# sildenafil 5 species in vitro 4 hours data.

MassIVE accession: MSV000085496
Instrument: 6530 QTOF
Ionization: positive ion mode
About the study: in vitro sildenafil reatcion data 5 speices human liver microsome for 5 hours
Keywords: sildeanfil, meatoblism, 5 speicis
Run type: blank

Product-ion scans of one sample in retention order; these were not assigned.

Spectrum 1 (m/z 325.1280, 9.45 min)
strong (>30%): 136.8738 202.9070 215.8623 209.8446 135.0436 231.8680 220.9228 120.9479
medium (5-30%): 261.7904 120.9846 113.9685 145.0240 188.9275 216.8698 111.0602 114.0130 128.0596 134.9603 286.8517 310.8602 114.1032

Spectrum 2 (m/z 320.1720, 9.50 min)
strong (>30%): 182.9102 100.0487 202.9120 118.0864 152.9054 109.9572 104.9543
medium (5-30%): 101.0538 148.9102 201.1010 184.8978 244.8766 220.9195 109.0290 168.9623 113.9381 270.0649 200.8482 202.8656 181.9595 287.2736 157.0255 263.1723 183.0794 307.1954

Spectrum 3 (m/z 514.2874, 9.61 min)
strong (>30%): 100.0457 112.0858 117.0544 384.2021 247.0434 110.0728 348.7774 126.0189
medium (5-30%): 155.0437 112.1241 110.1086 315.1703 118.0564 170.9496 502.8495 226.8999 130.9485

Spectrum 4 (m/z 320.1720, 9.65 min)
strong (>30%): 100.0487 202.9062 149.0906
medium (5-30%): 101.0488 220.9229 108.0732 269.8713 150.9100 181.1155 196.9785 142.9003 198.8817 238.9373 128.8850
weak (<5%): 174.1086 183.9209 292.1459 130.0366 180.9645 150.9668 149.1487 200.1211

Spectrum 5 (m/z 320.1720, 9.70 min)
strong (>30%): 101.0458 214.8516 125.0571 164.9799 220.9173 202.9062 157.9699 182.9057 100.0447 160.9027 150.9098
medium (5-30%): 115.8847 171.8710 122.9488 107.0693 100.9351 100.0762 158.9124 117.0745 141.0201 111.0427 159.8972 111.0593 117.1209 210.9220 149.0091 122.9787 160.8205 225.2816 303.7154 175.2135 188.1644 100.0091

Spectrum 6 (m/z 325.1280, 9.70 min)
strong (>30%): 220.9140 202.9075 135.0856
medium (5-30%): 126.0903 159.9069 120.9098 186.9131 120.8799 107.0586 249.0605 214.8456 204.1068 142.9089 256.7444 245.1863 215.0386
weak (<5%): 200.7857 287.7203 188.9223 267.2968 258.7557

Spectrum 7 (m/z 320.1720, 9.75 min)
strong (>30%): 100.0483 202.9038 243.8795
medium (5-30%): 184.8899 158.9704 216.9150 113.0584 242.8856 188.9046 141.0612 105.9682 101.0496 125.0315 183.9164 118.8943 214.8554 216.9587
weak (<5%): 202.9626 171.0733 170.9535 307.2460 203.1142 100.0996 276.7685 186.8608 303.7852 304.2222 125.0735 190.9479

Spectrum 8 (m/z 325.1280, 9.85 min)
strong (>30%): 202.9048 220.9199 116.9674 155.9020 136.0550
medium (5-30%): 184.8966 105.0124 181.8601 210.9373 307.7655 258.8298 180.9183 150.9619 223.8137 202.9571 258.8620 190.1816 302.9975 136.8775 297.7195 229.0783 313.2871
weak (<5%): 253.1691 248.8791

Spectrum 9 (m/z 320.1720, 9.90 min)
strong (>30%): 198.9273 110.0601 159.9517 183.9096 100.0471 202.9088 125.0647 160.9744
medium (5-30%): 180.9506 122.9395 176.9128 123.0802 125.8736 129.8963 156.0425 184.9005 153.1916 112.8960 134.9000 200.9324 246.1347 191.2034 212.8533 160.0372 134.9415 273.0834
weak (<5%): 105.0683 106.1035 237.1700 198.9982 272.1668 196.9992 268.1773

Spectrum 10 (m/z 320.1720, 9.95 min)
strong (>30%): 100.0503 220.9191 158.8883 226.8850 111.0436
medium (5-30%): 171.0627 206.9110 204.8729 202.9111 102.8678 100.1011 215.8777 126.9569 182.9018 125.0583 182.9568 206.9935 283.7720 124.9591 182.8252 198.9304 202.1749 161.0963 157.8935 318.2309 314.3418

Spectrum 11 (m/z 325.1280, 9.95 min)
strong (>30%): 202.9075
medium (5-30%): 149.0522 220.9173 130.9622 204.9176 120.9478 193.9340 167.9556 130.9927
weak (<5%): 122.0952 101.9162 176.9501 120.9853 202.9993

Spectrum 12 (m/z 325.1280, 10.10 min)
strong (>30%): 202.9064 140.9599 220.8935
medium (5-30%): 248.9810 220.9870 220.9389 184.9261 184.8982 244.8671 221.0838 204.8864 197.1455 191.8983 138.8228
weak (<5%): 177.8604 173.1647 227.7630

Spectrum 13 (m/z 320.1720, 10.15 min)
strong (>30%): 100.0477 202.9086 184.8916
medium (5-30%): 215.8623 183.9042 174.9023 122.9515 188.9174 100.0110 140.9608 214.8403 182.9618 214.0967 130.8948 133.1720 185.1469
weak (<5%): 200.9383 120.0417 170.2181 203.0876 113.9076 288.6919

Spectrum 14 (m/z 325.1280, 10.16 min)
strong (>30%): 202.9102 148.9148
medium (5-30%): 262.8843 206.9080 128.8727 153.1469 224.0034 262.9407 100.0768 173.1287 148.9883 105.0725 320.9018 264.8271 105.0908 221.1266 290.8409

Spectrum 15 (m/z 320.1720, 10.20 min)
strong (>30%): 100.0471 184.8949 202.9080 128.9437
medium (5-30%): 186.9092 160.9008 220.9240 125.0623 155.9078 100.9646 185.1235 162.9904 101.9456 160.9343 284.7951 106.0567 214.9217 186.9819 149.8875 184.9522 125.0886 161.0091 231.0056
weak (<5%): 262.3239 225.1356 247.2922 252.8852

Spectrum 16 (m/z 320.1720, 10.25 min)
strong (>30%): 202.9083 184.9010 152.8974 100.0469 138.9699 198.9339
medium (5-30%): 204.9030 125.0539 176.9982 186.8756 101.9136 200.9234 243.9860 203.0958 111.0423 140.9660 149.9132 213.8903 201.8023
weak (<5%): 177.0419 248.2653 133.9802 174.0472

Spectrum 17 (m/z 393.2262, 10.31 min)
strong (>30%): 136.9293 132.0421 282.8733 191.0970 288.7822 232.8672 107.0798
medium (5-30%): 229.8658 136.0642 256.8975 274.9239 332.8661 220.1234 216.8986 148.0842 291.8247 114.9957 208.9956 216.9270 238.8690 323.1721 220.9241 157.1834 312.8820

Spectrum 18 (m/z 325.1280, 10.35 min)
strong (>30%): 202.9142 159.9021
medium (5-30%): 156.8666 220.9242 164.8811 133.0164 154.8950 241.0086 148.9054 202.9968 119.8672 224.9810 140.9964 121.0053
weak (<5%): 176.8300 184.9288 203.2018

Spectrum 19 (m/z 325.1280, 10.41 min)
strong (>30%): 202.9120 178.8692 220.9216 204.9054 188.9059
medium (5-30%): 234.8533 134.8974 196.8817 184.8888 181.0107 263.1564 180.9049 214.8464 242.0291 188.0951 215.8705
weak (<5%): 137.8376 186.9128

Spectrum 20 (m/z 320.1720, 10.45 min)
strong (>30%): 202.9102 133.9193 100.0430 213.8749 100.9175
medium (5-30%): 123.0521 214.8534 198.9245 122.9491 168.8694 122.9706 152.8729 295.8211 204.0752 127.0572 152.9076 214.8865 233.9295 213.9303 283.0491

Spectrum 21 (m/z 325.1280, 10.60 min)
strong (>30%): 202.9096 117.0691 194.1053
medium (5-30%): 176.8798 109.0492 120.9539 204.9001 220.9105 203.1082 118.9144 176.9356 186.9097 120.9853 134.8885 291.9399 233.9120
weak (<5%): 224.8908 222.7543 142.9709 217.9276 134.0894 177.0282 224.9295 274.0494 316.8130 132.8617 274.2943

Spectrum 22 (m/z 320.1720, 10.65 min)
strong (>30%): 220.9174 240.8647 156.8819 140.9566 262.9045 100.0466 202.9042 213.8425
medium (5-30%): 185.8899 115.0388 201.9552 224.1122 197.9363 184.8918 242.8212 141.0677 206.1914 101.1337 100.0870 172.1190 255.0492 100.1123 304.9634
weak (<5%): 241.0662 266.0442 160.0794

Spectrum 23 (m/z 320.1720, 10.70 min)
strong (>30%): 202.9051 100.0463
medium (5-30%): 217.8711 155.0719 162.9062 170.1004 131.9829 244.8819 185.8627 126.0645 180.9819 220.9120 144.9631 161.8996 172.8560 103.9797 100.0969 162.8148 126.1118 300.7695 315.2966 215.8536
weak (<5%): 121.1020 161.1287 117.0882 220.9871 141.8439 198.1162 186.1296 142.8478 106.1448 254.0077

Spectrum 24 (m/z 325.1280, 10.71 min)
strong (>30%): 220.9220 228.8819
medium (5-30%): 150.9210 244.8751 202.9053 184.0574 177.8464 149.0570 183.1327 178.9559 264.8668 184.9039 160.9001 116.9669 177.9023 210.8677 320.7585
weak (<5%): 203.1448 217.8769

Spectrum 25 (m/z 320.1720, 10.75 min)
strong (>30%): 100.0473 202.9046 101.0600 110.0970 156.9116
medium (5-30%): 189.1235 135.1145 214.8855 220.9173 172.8642 122.9401 294.8529 203.2024 242.1252 116.1177 203.0874 312.2747
weak (<5%): 152.8206 100.1341 180.0877 209.8999 307.2673 278.9325 175.8873 182.1369 209.2605 257.8081

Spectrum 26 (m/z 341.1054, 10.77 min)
strong (>30%): 202.9106 129.0691
medium (5-30%): 149.9312 140.9461 141.0723 244.9055 134.9609 251.9727 176.9866 162.9444 214.8859 156.9879 190.8846
weak (<5%): 177.0179 177.9323 203.0876 104.8689 219.9944

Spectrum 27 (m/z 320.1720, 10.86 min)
strong (>30%): 100.0466 220.9116 140.9564 103.0000
medium (5-30%): 219.0981 184.8954 148.9136 159.8914 200.9209 202.9125 128.8675 108.9606 156.1647 312.1281 218.8491 235.1130 184.9405 204.2396 231.0752 176.9200 175.0986 217.8346 262.2297 115.0898

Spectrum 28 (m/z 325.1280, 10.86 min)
strong (>30%): 202.9004 220.9161 182.9118 264.8793 127.9465
medium (5-30%): 150.0584 176.1114 178.8925 120.0218 140.9566 178.9366 113.9209 189.9762 311.9114 169.1692 182.9660
weak (<5%): 124.0202 140.0565 271.1007 307.0667 184.8977 214.8624 277.0428

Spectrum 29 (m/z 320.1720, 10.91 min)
strong (>30%): 202.9048 220.9086 200.9203 107.0500 100.0456 184.8974 131.0795 214.8612 132.9135
medium (5-30%): 125.0642 205.0508 110.0747 185.0461 148.9119 121.9545 106.9470 101.0463 274.8495 100.0788 123.8885 179.1053 184.9575 157.1752 194.8141 102.0700 203.0468 130.9247 147.9245

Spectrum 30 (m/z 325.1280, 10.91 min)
strong (>30%): 179.0739 202.9077 184.8961 181.1017 246.8873 194.8849 124.9574 203.0909 184.9325 220.9210
medium (5-30%): 205.9129 130.9508 143.8760 128.8548 150.9194 203.7901 176.9154 152.9053 180.7836 296.1363 240.9242 158.1383 120.9160 228.9307 257.8541

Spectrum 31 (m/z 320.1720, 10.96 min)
strong (>30%): 100.0504 202.9035 140.9077
medium (5-30%): 200.9154 184.8912 183.9173 172.9381 141.9116 196.9658 114.9827 181.0932 314.8141 181.1269 220.9345 274.8261 122.9515 203.1122 214.8595 186.9698
weak (<5%): 100.1167 168.2138 129.8709 143.1617 316.1086 305.9943 141.9609 314.9020 202.9652 274.8557

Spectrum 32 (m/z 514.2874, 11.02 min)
strong (>30%): 112.0856 354.8254
medium (5-30%): 158.0924 353.9612 161.0768 345.8029 316.9110 408.1843 397.1253 202.9249 354.0053 112.1373 502.1138
weak (<5%): 338.7770 111.0552 143.8898 276.7569 428.3536 345.8999

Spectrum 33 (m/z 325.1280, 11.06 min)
strong (>30%): 202.9099
medium (5-30%): 214.8575 138.9790 137.9276 136.9261 216.9429 195.0698 174.8727 204.9053 136.9632 316.8232 180.9593 164.8690 203.8008 156.0518 156.8656 246.8782 165.1246 152.9904
weak (<5%): 172.8767 139.0288 189.8655 156.0786 142.9061 149.9672 203.0291 225.7544

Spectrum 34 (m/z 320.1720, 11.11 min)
strong (>30%): 202.9092 244.8679 144.9104 149.0770
medium (5-30%): 182.9888 110.9724 152.9095 182.9271 185.8723 121.0990 100.8613 114.8742 184.8965 131.0814 186.9076 198.9398 197.8575 174.0634 253.0051 123.9947 305.0616 105.0360 203.1210
weak (<5%): 306.1729 100.9147 215.8102 281.8370

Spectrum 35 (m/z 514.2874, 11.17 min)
strong (>30%): 100.0467 438.6885 280.0247 341.0404
medium (5-30%): 117.0578 112.0893 182.0844 213.0527 346.8271 352.8012 353.0165 281.1551 226.1072 391.7909 352.8873 229.9105 474.4959

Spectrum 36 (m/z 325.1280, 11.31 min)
strong (>30%): 202.9091 187.0922 164.0767 220.9176 204.9079
medium (5-30%): 107.0429 213.0757 100.1126 184.1069 172.8630 123.0742 154.9103 158.9042 119.0873 203.1858 187.1360 262.8763 221.0996 127.0155 158.1454 226.7374
weak (<5%): 236.0722 204.9928 284.9207 184.2083

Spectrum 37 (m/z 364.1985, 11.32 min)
strong (>30%): 100.0473 232.8742 136.0556 192.8625
medium (5-30%): 240.8560 292.8442 276.8379 187.0694 181.0045 129.0162 246.8848 260.1172 164.8746 325.8652 187.1199 233.0023

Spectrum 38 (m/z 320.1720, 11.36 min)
strong (>30%): 100.0476 184.8938 101.0508 202.9090 220.9203
medium (5-30%): 138.9825 152.9027 172.9426 159.8918 128.8711 262.8886 254.1816 127.0288 125.0567 160.8842 204.0749 295.1324 104.8569 309.7710 278.0155 274.7986
weak (<5%): 100.9894 226.1087 257.2845 298.0258 185.0535 111.0300 182.0829

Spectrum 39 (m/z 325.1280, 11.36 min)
strong (>30%): 202.9103 113.0169 226.8405 147.0357
medium (5-30%): 220.9139 194.8850 128.8803 204.9004 175.0374 109.0703 220.9493 205.1333 204.9416
weak (<5%): 292.2163 103.0711 103.0333 109.0949 113.0673 220.9887 221.8758 318.9359 289.8505 194.0374 178.0653

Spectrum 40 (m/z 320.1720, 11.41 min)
strong (>30%): 151.9115 202.9082 100.0490 215.8707 142.9029 148.0762
medium (5-30%): 157.1008 156.0652 105.0727 264.1544 163.8763 203.2509 151.9726 152.8966 120.8783 157.1394 201.2075
weak (<5%): 281.2591 151.9926 127.9913 221.8323 120.9098
